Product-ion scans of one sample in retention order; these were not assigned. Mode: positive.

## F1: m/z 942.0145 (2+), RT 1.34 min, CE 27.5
942.026 100
1860.057 2
1861.062 2

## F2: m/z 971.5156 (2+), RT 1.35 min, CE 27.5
211.566 4
971.526 100
1904.087 71
1905.054 15

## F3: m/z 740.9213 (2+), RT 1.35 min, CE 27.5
111.045 11
133.086 100
177.113 22
261.132 12
305.158 19
349.185 22
393.211 27
409.185 8
437.237 28
481.263 38
525.291 30
569.317 21
613.344 11
785.414 9
873.473 8
917.498 11
961.522 9
1067.583 8
1111.613 16
1155.634 28
1199.664 31
1215.640 7
1243.691 43
1259.649 9
1260.677 8
1287.718 40
1331.745 26
1348.734 8

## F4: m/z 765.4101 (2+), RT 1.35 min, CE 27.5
765.419 100
1507.846 3
1508.846 1

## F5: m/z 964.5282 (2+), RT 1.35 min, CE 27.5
964.541 100
1426.810 1
1427.287 1
1890.060 2
1905.075 1
1906.109 2

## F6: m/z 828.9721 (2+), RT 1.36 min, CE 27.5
133.086 100
177.113 23
305.157 16
349.185 23
393.211 37
437.238 35
481.263 49
525.290 51
569.315 50
613.342 42
657.367 23
701.394 11
917.495 14
961.528 16
1005.552 15
1049.568 14
1093.597 15
1137.615 11
1199.668 12
1243.682 21
1287.714 34
1331.744 48
1375.773 49
1419.801 64
1463.822 50
1507.853 35
1617.918 19
1618.911 25

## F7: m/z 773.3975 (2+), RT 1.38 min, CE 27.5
167.539 5
773.406 52
1507.849 100
1508.851 23

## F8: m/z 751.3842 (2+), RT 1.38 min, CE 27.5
162.647 7
751.393 47
1463.823 100
1464.822 22

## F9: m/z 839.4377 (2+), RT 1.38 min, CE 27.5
182.215 5
839.446 78
1639.930 100
1640.916 23

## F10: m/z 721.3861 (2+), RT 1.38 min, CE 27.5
133.087 1
721.393 100
1419.795 3
1420.801 1

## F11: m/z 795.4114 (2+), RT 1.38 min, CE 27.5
172.431 5
795.419 63
1551.876 100
1552.875 20

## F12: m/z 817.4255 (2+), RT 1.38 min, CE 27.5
177.434 5
817.434 34
1595.904 60
1596.904 100
1597.889 12

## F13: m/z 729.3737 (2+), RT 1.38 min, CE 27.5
133.086 5
157.755 7
729.380 42
1419.796 100
1420.794 25

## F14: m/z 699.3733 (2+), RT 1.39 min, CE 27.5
133.086 2
177.113 1
699.380 100
1375.773 4
1376.772 1

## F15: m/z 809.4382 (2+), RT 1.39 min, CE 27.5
809.446 100
1595.898 3

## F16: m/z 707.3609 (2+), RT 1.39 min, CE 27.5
133.085 8
152.863 7
707.367 37
1375.771 100
1376.771 28

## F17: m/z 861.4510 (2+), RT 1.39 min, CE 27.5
187.106 5
861.459 91
1683.956 100
1684.944 30

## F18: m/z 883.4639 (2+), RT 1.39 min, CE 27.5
191.998 5
883.472 100
1727.981 99
1728.977 26

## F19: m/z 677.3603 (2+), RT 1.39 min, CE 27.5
133.086 4
177.112 1
677.367 100
1331.749 4
1332.731 1

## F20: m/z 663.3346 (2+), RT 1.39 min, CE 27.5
133.086 13
143.079 7
663.341 25
1287.717 100
1288.717 20

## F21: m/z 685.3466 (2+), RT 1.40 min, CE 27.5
133.086 11
147.971 7
685.353 30
1331.744 100
1332.745 20

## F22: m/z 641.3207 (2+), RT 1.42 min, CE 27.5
89.060 20
91.950 5
133.086 16
138.190 5
641.327 25
942.016 4
1243.691 100
1244.688 11

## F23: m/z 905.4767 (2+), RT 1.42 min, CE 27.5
196.890 5
905.486 100
1772.007 98
1773.005 19

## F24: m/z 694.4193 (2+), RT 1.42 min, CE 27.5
99.044 4
111.044 7
113.060 6
131.071 7
133.086 100
137.060 6
155.071 8
175.097 6
177.113 24
195.123 5
199.097 5
239.149 6
243.124 5
283.177 6
287.151 4
1348.722 10
1349.723 13

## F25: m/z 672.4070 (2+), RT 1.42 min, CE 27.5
95.049 8
111.044 7
113.060 7
131.070 6
133.086 100
134.090 7
137.060 5
155.071 10
175.097 4
177.113 21
195.124 5
221.140 4
239.149 8
243.124 5
283.175 5
331.177 4
1305.701 7
1306.680 5

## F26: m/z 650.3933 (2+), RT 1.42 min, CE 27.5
91.950 6
95.049 7
99.045 5
111.044 11
113.061 6
131.071 6
133.086 100
134.090 6
137.060 7
151.097 4
155.071 10
175.097 4
177.113 18
195.124 5
199.097 6
239.150 7
243.123 7
283.175 5
287.151 5
315.080 7
359.046 6
371.228 4
1261.651 4

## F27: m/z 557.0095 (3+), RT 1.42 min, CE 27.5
115.091 34
133.087 39
136.201 36
144.514 41
146.115 40
146.875 33
193.061 42
259.603 53
512.577 64
638.178 66
706.758 61
714.363 66
730.044 72
1318.737 100
1493.398 91

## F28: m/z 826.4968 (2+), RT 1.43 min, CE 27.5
131.071 9
133.086 100
137.060 6
155.071 8
175.097 6
177.113 33
221.140 5
239.150 6
283.176 7
327.202 6
371.230 5
419.232 5
1611.898 14
1612.883 69
1613.881 85
1614.861 14

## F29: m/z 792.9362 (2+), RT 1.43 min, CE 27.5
133.086 100
177.113 23
321.133 16
365.160 12
409.184 26
453.211 30
497.237 32
541.261 45
585.290 46
629.319 29
673.334 21
889.448 18
933.478 16
977.501 14
1021.528 11
1065.556 12
1171.612 12
1197.633 13
1215.644 29
1259.663 47
1303.693 57
1347.719 60
1348.718 12
1391.747 61
1392.747 12
1435.770 43
1436.774 11
1547.835 13

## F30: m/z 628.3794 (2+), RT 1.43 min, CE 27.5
87.044 24
89.060 100
91.949 6
91.955 4
99.044 6
111.045 7
131.071 7
133.086 78
137.061 6
155.071 7
177.113 20
195.123 5
199.097 5
239.150 7
243.122 5
1216.643 7
1217.627 10

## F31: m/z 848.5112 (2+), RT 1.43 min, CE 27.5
131.070 5
133.086 79
137.060 4
155.070 6
175.097 4
177.113 22
184.213 5
221.139 5
239.150 4
283.177 5
327.202 5
371.229 4
375.202 5
1655.921 13
1656.914 90
1657.909 100
1658.894 16

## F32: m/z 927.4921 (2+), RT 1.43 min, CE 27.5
201.783 3
927.499 100
1816.034 85
1817.044 18

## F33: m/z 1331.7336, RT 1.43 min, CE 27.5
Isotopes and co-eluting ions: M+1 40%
91.952 4
136.064 1
147.973 6
177.786 1
273.848 1
296.877 1
472.556 1
596.915 1
660.696 1
1331.744 100

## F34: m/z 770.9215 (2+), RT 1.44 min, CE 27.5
111.045 12
133.086 100
137.060 12
177.113 23
321.132 22
365.158 27
409.185 28
453.211 32
497.239 24
541.264 37
585.289 30
629.312 15
673.340 10
845.407 13
889.437 9
933.465 10
977.487 14
1021.516 13
1065.536 9
1109.561 10
1127.557 8
1171.592 16
1215.640 24
1259.654 44
1303.686 52
1304.676 9
1347.719 43
1391.757 36

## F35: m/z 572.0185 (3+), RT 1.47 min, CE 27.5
146.730 29
152.041 31
177.443 31
212.768 34
267.159 53
284.446 43
318.025 41
319.162 51
322.652 36
353.841 42
372.257 42
513.228 100
689.774 56
697.043 52
798.032 51
909.056 66
954.046 52

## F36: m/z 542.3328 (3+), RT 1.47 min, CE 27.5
163.451 58
383.753 93
709.422 90
1213.798 100
1276.847 98

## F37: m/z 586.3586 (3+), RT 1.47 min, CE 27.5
129.536 19
133.086 100
221.967 29
250.048 32
294.197 40
353.555 33
356.583 36
358.917 41
378.689 36
544.218 39
557.059 40
1039.537 48
1731.875 51

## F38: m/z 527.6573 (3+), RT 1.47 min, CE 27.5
126.917 51
156.636 52
174.974 51
244.948 69
264.774 57
291.063 66
381.026 100
466.910 72
483.328 79
614.300 80
620.591 73
734.784 82

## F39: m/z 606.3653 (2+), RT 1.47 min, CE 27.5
87.045 25
89.060 100
91.952 31
110.502 10
133.086 68
134.437 10
142.723 10
177.114 23
641.332 11
722.814 11
764.656 12
778.076 11
1105.881 10

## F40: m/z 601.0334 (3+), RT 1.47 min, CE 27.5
124.285 17
133.086 100
177.112 24
299.139 27
317.257 27
396.995 36
480.138 33
834.030 40

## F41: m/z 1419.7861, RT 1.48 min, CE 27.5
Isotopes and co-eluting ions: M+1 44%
189.012 4
392.730 5
558.219 5
586.042 4
778.969 6
1419.796 100

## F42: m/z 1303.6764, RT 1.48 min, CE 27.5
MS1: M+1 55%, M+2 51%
91.949 9
91.955 8
144.855 7
184.072 4
252.276 4
297.937 4
1303.693 100

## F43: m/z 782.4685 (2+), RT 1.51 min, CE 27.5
111.044 6
131.070 8
133.086 100
134.089 5
155.070 6
175.096 6
177.112 23
199.097 4
239.151 7
243.122 4
283.177 8
327.203 9
375.202 4
1525.833 9
1526.818 4

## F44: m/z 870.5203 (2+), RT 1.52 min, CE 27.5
131.070 13
133.086 100
177.112 34
213.274 10
249.950 9
258.299 10
304.864 11
390.848 12
448.673 12
1701.918 32

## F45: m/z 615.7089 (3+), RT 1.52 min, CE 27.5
132.190 43
133.086 100
148.196 37
165.932 59
214.813 44
244.454 48
275.168 54
278.458 53
283.472 55
325.186 54
416.486 64
1162.720 71

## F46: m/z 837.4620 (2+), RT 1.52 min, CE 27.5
133.086 100
147.497 19
177.113 25
218.280 23
224.690 27
240.607 22
523.774 27
544.336 28
609.505 33
1062.019 34
1093.810 30

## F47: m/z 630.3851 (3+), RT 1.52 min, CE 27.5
133.086 100
145.767 20
175.682 25
203.349 26
346.339 33
382.110 30
445.434 35
758.439 38
796.846 45

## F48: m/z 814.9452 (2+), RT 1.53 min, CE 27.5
133.086 100
136.649 20
138.324 24
167.977 24
177.109 27
190.489 26
541.261 47
664.504 42
701.304 40
726.839 39
766.875 44
844.554 40
845.422 46
1303.657 61
1347.722 62
1391.744 56
1435.776 88

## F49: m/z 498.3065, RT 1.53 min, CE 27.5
91.951 100
153.976 14
184.074 20
299.833 14
364.304 16
392.411 15

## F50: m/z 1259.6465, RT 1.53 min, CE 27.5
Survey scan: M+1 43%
91.949 74
122.007 17
459.117 19
491.819 20
499.286 18
499.359 19
735.950 19
778.531 21
1204.953 23
1259.660 100

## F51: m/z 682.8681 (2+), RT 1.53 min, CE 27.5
111.380 20
112.092 18
114.995 20
133.086 100
178.901 29
183.112 23
257.192 19
279.618 23
315.081 45
390.984 88
585.284 26
837.174 25
1127.612 25
1193.204 26

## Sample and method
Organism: Mus musculus
Mass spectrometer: Thermo Q Exactive Orbitrap
Medium: linoleic acid-enriched diet
Material: blood plasma
Treatment: vehicle
Run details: chromatography: Reversed phase; Thermo Acclaim C30 (150 x 2.1mm,3um); diet: LA
Dataset: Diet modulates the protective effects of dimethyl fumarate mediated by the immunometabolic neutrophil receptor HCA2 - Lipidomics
